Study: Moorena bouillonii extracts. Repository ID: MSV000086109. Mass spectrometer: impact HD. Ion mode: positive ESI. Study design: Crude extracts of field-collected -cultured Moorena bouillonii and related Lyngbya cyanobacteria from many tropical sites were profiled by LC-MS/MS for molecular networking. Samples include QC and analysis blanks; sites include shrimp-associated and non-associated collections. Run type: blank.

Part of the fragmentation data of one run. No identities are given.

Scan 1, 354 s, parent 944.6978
(165.109) 65
(204.120) 81
(206.133) 103
(224.148) 69
(308.141) 108
(333.239) 86
(366.170) 150
(367.162) 99
(376.198) 68
(390.241) 87
(414.361) 65
(422.232) 156
(431.282) 252
(432.290) 132
(447.305) 79
(459.323) 67
(519.325) 77
(544.375) 85
(545.356) 112
(558.386) 135
(559.390) 72
(616.391) 251
(617.397) 119
(627.247) 99
(632.402) 83
(646.393) 106
(649.390) 252
(650.388) 122
(940.730) 110
(941.547) 100
(941.613) 71
(941.741) 184
(942.530) 92
(942.594) 84
(942.749) 151
(944.697) 1000

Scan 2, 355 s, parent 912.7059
(104.079) 26
(224.148) 30
(262.128) 87
(267.139) 13
(366.181) 20
(376.203) 44
(431.078) 21
(469.323) 16
(503.303) 55
(504.313) 16
(510.388) 39
(511.391) 18
(579.228) 19
(581.222) 13
(582.227) 14
(591.260) 18
(607.272) 14
(613.264) 14
(614.260) 16
(616.391) 56
(617.400) 27
(630.267) 16
(637.253) 13
(639.284) 13
(672.523) 20
(757.577) 16
(799.624) 23
(800.615) 18
(885.557) 23
(909.563) 24
(909.650) 48
(909.789) 15
(910.605) 24
(910.653) 49
(910.734) 28
(912.705) 1000

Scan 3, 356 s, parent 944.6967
(153.019) 69
(224.147) 112
(262.130) 83
(304.172) 77
(305.192) 86
(308.139) 126
(334.180) 199
(366.170) 124
(367.186) 70
(392.263) 132
(431.282) 326
(459.314) 192
(469.320) 69
(544.367) 121
(545.354) 84
(546.359) 83
(558.385) 93
(559.391) 80
(573.413) 102
(615.226) 102
(616.392) 290
(617.402) 67
(627.254) 72
(632.392) 204
(633.231) 83
(634.408) 109
(646.408) 111
(649.393) 254
(940.736) 71
(941.518) 88
(941.747) 149
(942.540) 85
(942.610) 71
(942.660) 82
(942.722) 96
(944.697) 1000

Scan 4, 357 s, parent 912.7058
(104.078) 32
(152.021) 12
(173.109) 12
(184.055) 16
(224.149) 28
(246.136) 16
(262.128) 54
(376.202) 32
(377.200) 27
(446.164) 20
(469.326) 12
(474.292) 14
(503.303) 45
(506.188) 25
(510.386) 33
(581.229) 16
(592.257) 14
(599.243) 14
(613.267) 15
(616.400) 64
(617.396) 17
(629.287) 13
(630.253) 16
(632.255) 12
(639.278) 18
(672.532) 24
(799.617) 17
(800.623) 13
(824.629) 12
(909.546) 21
(909.592) 18
(909.634) 17
(910.515) 12
(910.661) 31
(910.750) 35
(912.706) 1000

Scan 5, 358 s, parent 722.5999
(104.034) 63
(105.043) 118
(184.051) 42
(247.151) 25
(443.106) 20
(537.490) 21
(538.486) 25
(599.571) 55
(600.529) 98
(600.576) 40
(602.522) 21
(603.526) 20
(670.493) 22
(685.437) 41
(690.601) 18
(719.472) 29
(719.545) 47
(719.576) 52
(719.651) 159
(720.485) 39
(720.529) 47
(720.592) 73
(720.666) 188
(722.603) 1000

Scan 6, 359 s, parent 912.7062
(104.079) 20
(156.121) 13
(184.051) 22
(224.146) 25
(262.127) 57
(263.132) 11
(376.208) 28
(469.323) 25
(479.273) 12
(503.306) 38
(504.308) 16
(506.193) 14
(510.388) 26
(511.393) 13
(558.445) 14
(580.230) 13
(580.268) 11
(581.230) 12
(591.252) 18
(613.242) 12
(614.276) 12
(616.392) 54
(617.398) 21
(630.239) 16
(631.256) 21
(639.290) 12
(645.492) 12
(672.521) 21
(799.610) 12
(885.552) 21
(909.545) 21
(909.590) 21
(909.680) 17
(910.620) 23
(910.735) 25
(912.704) 1000

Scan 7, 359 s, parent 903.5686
(224.149) 36
(239.079) 23
(339.127) 25
(456.155) 29
(488.182) 29
(535.235) 28
(537.250) 78
(538.253) 48
(565.246) 85
(566.244) 34
(567.212) 67
(567.260) 21
(568.219) 48
(579.226) 97
(580.221) 33
(593.235) 52
(594.243) 34
(597.270) 167
(598.277) 78
(599.282) 31
(607.255) 87
(624.267) 23
(625.264) 1000
(626.269) 428
(627.242) 180
(628.237) 66
(629.253) 145
(630.257) 34
(875.570) 49
(876.570) 23
(885.558) 23
(886.560) 30
(899.717) 32
(901.615) 42
(901.783) 25
(903.568) 239

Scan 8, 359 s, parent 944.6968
(204.119) 169
(206.133) 177
(222.093) 82
(224.150) 194
(262.125) 103
(277.176) 71
(308.139) 134
(333.247) 91
(334.177) 99
(336.187) 91
(366.168) 130
(390.242) 84
(431.281) 309
(432.288) 76
(459.314) 118
(460.319) 68
(505.274) 74
(544.369) 72
(545.360) 150
(546.330) 67
(609.237) 68
(616.394) 202
(617.400) 127
(632.379) 78
(634.399) 91
(646.400) 68
(647.244) 126
(649.390) 177
(650.399) 117
(664.419) 127
(940.736) 72
(941.604) 74
(941.761) 252
(942.547) 187
(942.719) 142
(944.695) 1000

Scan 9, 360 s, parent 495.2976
(109.073) 18
(121.038) 24
(181.064) 17
(235.124) 22
(277.127) 17
(291.224) 20
(492.397) 162
(493.400) 94
(495.295) 1000

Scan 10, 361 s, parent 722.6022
(104.034) 60
(105.041) 122
(109.074) 19
(135.094) 15
(184.056) 24
(224.147) 21
(230.138) 15
(265.136) 15
(537.489) 25
(551.322) 17
(599.573) 67
(600.527) 37
(600.585) 20
(601.531) 20
(602.546) 21
(685.415) 17
(703.670) 21
(718.653) 19
(719.488) 23
(719.577) 46
(719.658) 219
(720.496) 29
(720.591) 70
(720.664) 182
(722.604) 1000

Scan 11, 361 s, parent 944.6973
(206.134) 151
(209.085) 105
(224.147) 179
(278.113) 86
(304.175) 75
(308.133) 113
(310.102) 76
(334.176) 141
(366.171) 114
(392.255) 136
(422.232) 93
(431.286) 150
(432.283) 109
(459.315) 101
(519.334) 86
(544.369) 133
(545.362) 157
(558.389) 115
(573.403) 77
(615.225) 92
(616.402) 141
(617.400) 105
(618.396) 85
(632.393) 119
(633.225) 144
(645.244) 104
(646.396) 103
(649.397) 152
(650.400) 111
(664.413) 103
(925.562) 98
(940.747) 83
(941.624) 80
(941.742) 98
(942.735) 147
(944.697) 1000

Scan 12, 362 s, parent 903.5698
(150.068) 19
(224.149) 21
(339.129) 18
(456.152) 28
(488.180) 22
(490.192) 26
(535.239) 17
(537.247) 141
(538.251) 46
(547.232) 17
(565.240) 101
(566.251) 42
(567.213) 51
(568.216) 18
(569.218) 21
(579.227) 63
(580.224) 17
(593.241) 59
(594.244) 32
(597.269) 179
(598.271) 62
(599.280) 17
(607.257) 57
(608.258) 37
(623.289) 20
(624.261) 39
(625.266) 1000
(626.270) 377
(627.260) 126
(628.243) 45
(629.259) 110
(630.258) 33
(875.575) 20
(886.561) 20
(901.561) 33
(903.568) 288
